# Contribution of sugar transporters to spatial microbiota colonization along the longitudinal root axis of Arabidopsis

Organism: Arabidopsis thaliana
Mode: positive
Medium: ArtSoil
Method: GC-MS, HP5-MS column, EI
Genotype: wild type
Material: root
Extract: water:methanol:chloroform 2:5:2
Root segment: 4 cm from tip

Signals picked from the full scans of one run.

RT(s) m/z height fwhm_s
861 332.159 8.1e3 1
861 81.034 7.5e3 2
861 232.093 6.8e3 2
861 347.146 6.6e3 2
861 184.040 6.1e3 2
861 127.026 5.4e3 7
861 259.113 5.4e3 2
861 254.079 5.4e3 2
861 318.142 5.4e3 1
861 306.143 4.9e3 2
861 113.041 4.8e3 2
861 226.052 4.7e3 2
861 255.086 4.6e3 1
861 314.118 4.6e3 1
861 233.099 4.4e3 2
861 171.079 4.3e3 2
861 150.050 4.2e3 2
861 291.124 4.0e3 1
861 342.114 4.0e3 2
861 183.048 4.0e3 1
861 163.060 4.0e3 2
861 356.127 3.5e3 1
861 452.207 3.1e3 2
861 343.121 3.0e3 1
861 72.039 3.0e3 3
862 245.103 9.3e3 3
862 103.018 3.8e3 2
862 292.131 3.2e3 2
862 174.069 3.2e3 1
862 179.087 5.7e3 3
863 173.063 2.8e4 2
863 157.030 1.8e4 1
863 316.101 1.6e4 2
863 157.062 1.4e4 1
863 288.138 3.7e3 2
864 172.095 4.3e3 2
864 231.102 3.6e3 2
864 277.145 1.1e4 2
864 133.055 7.2e3 2
865 364.176 1.2e4 2
865 133.049 6.4e3 2
865 173.087 5.4e3 1
865 201.099 3.7e3 2
867 116.031 6.4e3 1
868 157.067 3.0e4 2
868 305.139 2.6e4 2
868 365.162 1.3e4 2
868 206.106 9.8e3 2
868 435.181 9.6e3 2
868 143.053 9.3e3 2
868 221.090 8.5e3 2
868 345.135 7.6e3 2
868 375.148 6.0e3 2
868 301.127 5.9e3 2
868 207.102 4.7e3 2
868 163.067 4.0e3 2
868 406.181 3.6e3 2
868 85.030 3.3e3 2
868 129.067 2.7e4 1
868 261.129 2.4e4 2
868 319.155 2.3e4 2
868 117.037 2.1e4 2
868 220.097 1.7e4 2
868 204.098 1.4e4 2
868 89.041 1.3e4 3
868 191.089 1.3e4 2
868 334.143 1.0e4 1
868 229.105 9.5e3 2
868 335.146 6.4e3 2
868 169.067 6.0e3 2
868 361.135 5.5e3 2
868 271.082 4.5e3 2
868 150.051 4.4e3 3
868 197.065 3.8e3 2
868 215.091 3.8e3 2
868 113.029 3.6e3 2
868 291.125 3.4e3 2
868 466.201 3.1e3 2
868 103.057 2.4e4 3
868 131.042 1.8e4 2
868 359.146 9.8e3 1
868 317.133 7.7e3 2
868 99.040 6.1e3 2
868 132.036 5.3e3 1
868 102.046 4.7e3 2
868 230.108 4.5e3 2
868 257.103 4.4e3 2
868 231.101 3.9e3 1
868 203.086 3.9e3 1
868 101.041 3.7e3 2
868 466.206 3.0e3 2
868 243.095 2.4e4 2
868 187.107 2.3e4 1
868 188.094 2.0e4 1
868 259.115 1.9e4 2
868 316.130 1.4e4 1
868 133.044 1.3e4 2
868 146.080 1.0e4 2
868 130.054 9.6e3 1
868 190.085 6.5e3 2
868 330.145 6.4e3 2
868 303.122 5.2e3 2
868 174.071 4.9e3 1
868 72.038 4.6e3 2
868 246.105 4.1e3 2
868 202.092 3.8e3 1
868 315.123 3.8e3 2
868 318.134 3.4e3 1
868 134.045 3.0e3 4
868 100.021 1.3e4 2
868 357.136 1.2e4 1
868 100.055 9.6e3 2
868 356.149 6.7e3 1
868 172.089 6.4e3 1
868 258.108 6.2e3 2
868 260.114 5.7e3 2
868 374.160 3.0e3 2
869 364.177 8.1e3 2
869 277.144 8.8e3 2
869 219.104 8.2e3 1
871 428.188 2.1e4 2
871 403.192 6.3e3 2
871 504.213 3.7e3 2
871 503.214 6.2e3 2
872 217.092 1.7e4 1
872 160.078 4.8e3 2
872 218.098 4.5e3 1
873 303.117 4.7e3 2
873 129.071 3.0e4 2
873 236.070 1.3e4 1
873 229.105 1.2e4 2
873 482.178 1.1e4 2
873 230.110 6.2e3 2
873 146.021 5.3e3 1
873 130.070 4.4e3 2
873 289.077 4.3e3 1
873 201.109 3.4e3 2
873 331.141 3.3e3 2
873 73.123 1.1e4 2
873 231.089 7.7e3 2
873 219.104 5.8e3 2
873 203.090 5.1e3 3
873 169.067 4.5e3 3
873 221.087 4.1e3 2
873 317.139 3.5e3 2
873 345.135 3.2e3 3
873 291.126 3.1e3 2
874 207.038 3.5e3 2
874 178.080 6.5e3 2
874 116.031 3.0e3 1
874 295.116 2.6e4 2
874 129.036 5.6e3 1
874 377.159 3.5e3 2
874 369.140 3.5e3 2
875 134.060 4.2e3 1
875 127.025 3.3e3 9
877 318.147 1.9e4 2
877 432.194 7.5e3 2
877 433.198 3.8e3 2
877 265.109 4.0e3 2
877 305.139 2.8e4 2
877 150.052 9.3e3 2
877 207.033 6.1e3 3
877 210.092 4.9e3 2
877 134.046 4.5e3 2
877 247.113 3.1e3 2
878 291.124 2.6e4 2
878 105.072 2.4e4 2
878 191.089 2.4e4 2
878 201.104 2.2e4 2
878 130.071 2.2e4 2
878 133.014 2.1e4 2
878 277.145 1.8e4 2
878 307.152 1.7e4 2
878 83.049 1.5e4 2
878 274.127 1.5e4 2
878 221.084 1.4e4 2
878 364.176 1.3e4 2
878 216.088 1.3e4 2
878 233.122 1.1e4 2
878 143.051 1.1e4 2
878 306.142 1.0e4 2
878 232.112 9.1e3 2
878 100.057 8.5e3 2
878 262.127 8.2e3 2
878 244.115 7.8e3 2
878 269.124 7.4e3 2
878 114.037 7.2e3 2
878 343.144 7.1e3 2
878 300.142 7.0e3 2
878 365.180 6.4e3 2
878 172.095 6.3e3 2
878 344.149 6.2e3 2
878 101.042 6.1e3 2
878 246.107 5.6e3 2
878 466.222 5.5e3 2
878 464.210 5.4e3 2
878 72.040 4.9e3 2
878 175.059 4.7e3 2
878 268.115 4.7e3 2
